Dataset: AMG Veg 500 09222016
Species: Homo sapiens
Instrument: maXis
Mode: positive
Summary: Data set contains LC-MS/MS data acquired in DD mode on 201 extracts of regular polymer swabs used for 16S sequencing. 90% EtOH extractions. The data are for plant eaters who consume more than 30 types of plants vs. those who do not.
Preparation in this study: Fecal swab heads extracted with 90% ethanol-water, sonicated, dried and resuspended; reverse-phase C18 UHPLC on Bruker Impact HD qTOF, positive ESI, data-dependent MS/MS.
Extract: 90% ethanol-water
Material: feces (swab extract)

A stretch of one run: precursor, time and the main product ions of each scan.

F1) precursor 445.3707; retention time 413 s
**very strong** 165.0913
**strong** 427.3558
**medium** 81.0724 149.1007 163.1110 189.0894 428.3629 445.3708
**weak** 109.1047 110.1098 125.1339 137.0989 164.0791 166.0943 177.0912 219.1379 317.2422 359.2970

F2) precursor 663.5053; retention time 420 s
**very strong** 171.1383 255.2321
**medium** 172.1413 256.2340
**weak** 199.1683 339.3319 660.4620

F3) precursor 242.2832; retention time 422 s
**very strong** 242.2811
**weak** 183.1392

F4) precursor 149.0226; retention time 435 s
**very strong** 149.0234
**medium** 121.0318
**weak** 111.0426

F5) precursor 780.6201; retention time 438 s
**very strong** 780.6198
**strong** 227.1998
**weak** 228.2023 255.2326 311.2921

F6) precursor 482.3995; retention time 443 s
**very strong** 482.3986
**strong** 464.3872
**medium** 465.3893
**weak** 87.0461 119.0734 158.0957 160.1150 169.0861 205.1535 308.2333 310.2155 378.3070 393.3300 435.3848 436.3867 437.3965 443.3514 466.4048

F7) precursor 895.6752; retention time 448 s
**very strong** 227.2007 255.2322
**strong** 199.1695 283.2638
**medium** 228.2046 256.2366
**weak** 284.2672

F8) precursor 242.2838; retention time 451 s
**very strong** 242.2824
**medium** 85.1013

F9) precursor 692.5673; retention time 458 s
**very strong** 692.5676
**strong** 414.3009
**medium** 227.2005
**weak** 135.1166 143.1077 163.1490 171.1185 175.1494 199.1710 215.1802 228.2068 283.2611 321.2533 339.2632 340.2672 415.3036 552.5278 553.5436

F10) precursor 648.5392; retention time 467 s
**very strong** 648.5422
**strong** 227.2001
**weak** 97.1062 125.1280 175.1075 217.1245 228.2029 255.2336 261.0709 262.1509 311.2963 350.2635 351.3315 365.2944 372.2684 508.5068 645.3870 646.4509

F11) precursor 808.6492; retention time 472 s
**very strong** 808.6524
**strong** 199.1688
**medium** 227.2008 255.2327 283.2635 309.2798 311.2947 334.1624 806.6374
**weak** 121.1017 175.1352 200.1740 284.2709 288.1601 312.3002 352.1758 353.1786 464.2979

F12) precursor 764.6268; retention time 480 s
**very strong** 764.6235
**medium** 227.2003 255.2347
**weak** 81.0682 87.0425 117.0880 131.0863 175.1287 184.0727 199.1705 215.1813 228.2098 256.2371 283.2637 309.2859 310.2749 312.3021 762.5939
